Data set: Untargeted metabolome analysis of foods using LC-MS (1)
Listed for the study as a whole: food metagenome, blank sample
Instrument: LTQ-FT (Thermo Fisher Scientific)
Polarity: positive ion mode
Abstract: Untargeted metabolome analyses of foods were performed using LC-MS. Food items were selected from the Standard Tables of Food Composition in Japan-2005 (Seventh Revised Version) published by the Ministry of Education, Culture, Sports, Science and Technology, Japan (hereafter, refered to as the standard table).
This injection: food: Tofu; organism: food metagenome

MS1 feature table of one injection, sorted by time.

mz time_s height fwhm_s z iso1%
502.232 3940 2.6e4 20 - -
943.850 3940 2.6e4 28 2 128
391.285 3940 2.6e4 178 - -
562.510 3940 2.5e4 26 - -
482.423 3940 2.5e4 28 - -
440.270 3940 2.4e4 25 - -
1113.159 3940 2.4e4 13 - -
943.961 3940 2.4e4 24 3 119
952.869 3940 2.4e4 26 - -
518.461 3940 2.3e4 28 - -
690.568 3942 7.4e4 11 - -
1120.604 3942 5.9e4 26 - -
1124.107 3942 5.6e4 26 - -
1122.353 3942 5.1e4 24 - -
952.410 3942 4.9e4 24 1 53
961.446 3942 4.8e4 17 - -
926.262 3942 4.3e4 17 - -
1125.867 3942 4.3e4 24 - -
518.835 3942 3.0e4 30 - -
394.608 3942 2.8e4 23 - -
966.117 3942 2.7e4 32 - -
1129.402 3942 2.5e4 24 - -
314.408 3942 2.4e4 26 - -
840.138 3942 2.4e4 28 - -
613.845 3943 6.9e4 13 - -
934.827 3943 5.7e4 17 - -
789.221 3943 5.6e4 11 - -
1127.631 3943 4.5e4 26 - -
552.465 3943 4.4e4 9 - -
943.929 3943 3.0e4 26 1 59
961.312 3943 2.2e4 10 - -
424.972 3945 2.5e4 26 - -
552.472 3945 2.2e4 9 - -
552.446 3947 3.6e4 24 - -
424.961 3947 2.4e4 14 - -
613.823 3949 5.2e4 12 - -
970.498 3951 5.8e4 46 - -
512.258 3951 3.3e4 18 - -
540.256 3953 3.6e4 20 2 62
962.510 3955 5.4e4 18 - -
